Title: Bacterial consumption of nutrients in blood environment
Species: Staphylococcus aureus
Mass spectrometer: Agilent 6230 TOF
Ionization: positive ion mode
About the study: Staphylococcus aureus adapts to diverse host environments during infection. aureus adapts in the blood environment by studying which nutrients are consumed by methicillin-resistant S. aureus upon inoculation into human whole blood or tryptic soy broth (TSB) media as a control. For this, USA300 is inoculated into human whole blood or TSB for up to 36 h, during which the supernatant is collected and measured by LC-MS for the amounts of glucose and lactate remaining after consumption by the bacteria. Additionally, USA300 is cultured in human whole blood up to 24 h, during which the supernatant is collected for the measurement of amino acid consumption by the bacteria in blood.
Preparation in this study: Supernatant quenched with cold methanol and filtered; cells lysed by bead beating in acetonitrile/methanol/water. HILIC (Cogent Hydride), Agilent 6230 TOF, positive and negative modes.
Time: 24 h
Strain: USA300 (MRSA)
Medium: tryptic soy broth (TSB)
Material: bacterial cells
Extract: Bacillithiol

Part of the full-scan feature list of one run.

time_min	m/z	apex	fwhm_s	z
8.16	220.074	1.4e4	21	-
8.18	436.215	6.7e3	63	-
8.18	116.110	6.4e3	14	-
8.18	403.208	6.0e3	93	-
8.18	481.278	5.9e3	85	-
8.19	429.169	1.1e4	74	-
8.19	107.048	6.6e3	83	-
8.21	127.074	1.8e4	137	-
8.21	369.253	1.4e4	81	-
8.21	216.138	8.4e3	20	-
8.21	262.098	8.2e3	51	-
8.21	188.110	6.5e3	15	-
8.23	108.042	3.6e4	154	-
8.23	305.164	1.9e4	162	-
8.23	210.104	1.3e4	11	-
8.23	389.142	9.9e3	57	-
8.23	769.307	6.0e3	59	-
8.24	489.216	4.6e4	99	-
8.24	477.010	6.5e3	66	-
8.24	176.146	6.5e3	92	-
8.26	473.351	8.1e3	162	-
8.26	413.329	7.7e3	84	-
8.26	409.024	7.5e3	56	-
8.26	408.318	6.5e3	123	-
8.26	399.250	6.2e3	37	-
8.26	562.245	6.1e3	80	-
8.28	124.075	4.7e4	146	-
8.28	152.071	3.9e4	146	-
8.28	169.091	3.1e4	128	-
8.28	141.089	3.1e4	140	-
8.28	537.400	2.2e4	66	-
8.28	412.152	1.5e4	81	-
8.28	82.945	9.7e3	77	-
8.28	398.995	6.3e3	27	-
8.28	726.464	6.0e3	59	-
8.29	226.087	2.6e4	35	-
8.29	406.336	2.0e4	80	-
8.29	447.178	9.0e3	47	-
8.29	587.553	8.3e3	75	1
8.29	444.339	7.3e3	11	-
8.29	250.188	7.1e3	52	-
8.29	83.045	6.5e3	18	-
8.29	192.113	6.4e3	65	-
8.31	399.315	3.6e4	165	1
8.31	421.241	1.1e4	117	-
8.31	264.114	7.1e3	64	-
8.31	497.238	6.5e3	7	-
8.31	356.291	6.4e3	73	-
8.31	685.437	6.1e3	59	-
8.33	559.523	2.9e4	72	1
8.33	471.113	1.7e4	73	-
8.33	430.168	1.2e4	74	-
8.33	543.158	1.1e4	38	-
8.33	206.075	8.9e3	34	-
8.34	110.058	2.3e4	146	-
8.34	194.123	2.3e4	70	-
8.34	371.125	2.3e4	71	-
8.34	417.048	2.2e4	82	1
8.34	111.043	1.8e4	138	-
8.34	143.118	9.0e3	80	-
8.34	538.402	8.6e3	54	-
8.36	415.050	3.5e4	75	-
8.36	80.948	2.7e4	76	-
8.36	151.086	1.9e4	67	-
8.36	769.156	1.6e4	97	-
8.36	165.093	1.3e4	7	-
8.36	341.037	8.8e3	45	-
8.36	712.099	6.2e3	90	-
8.36	284.082	6.2e3	69	-
8.38	131.163	3.9e4	71	-
8.38	90.092	3.0e4	83	-
8.38	189.127	3.0e4	27	-
8.38	104.107	2.2e4	82	-
8.38	180.020	1.7e4	80	-
8.38	151.131	6.9e3	59	-
8.38	437.236	6.8e3	16	-
8.38	273.173	6.8e3	89	-
8.38	215.132	6.4e3	75	-
8.38	182.018	5.8e3	71	-
8.39	125.060	2.7e4	142	-
8.39	355.289	2.4e4	76	-
8.39	358.988	2.1e4	82	-
8.39	171.189	1.5e4	57	-
8.39	473.110	1.0e4	65	-
8.41	164.090	5.2e4	161	-
8.41	217.111	2.0e4	73	-
8.41	158.157	1.1e4	66	-
8.41	825.219	9.1e3	98	1
8.41	138.991	8.5e3	47	-
8.41	457.355	7.2e3	168	-
8.41	824.318	7.0e3	93	-
8.41	143.076	6.9e3	13	-
8.41	369.295	6.7e3	26	-
8.41	422.237	6.5e3	39	-
8.41	170.145	6.2e3	9	-
8.41	359.133	5.8e3	47	-
8.41	343.173	5.7e3	33	-
8.43	129.103	2.0e4	70	-
8.43	360.985	1.4e4	81	-
8.43	256.053	1.3e4	78	-
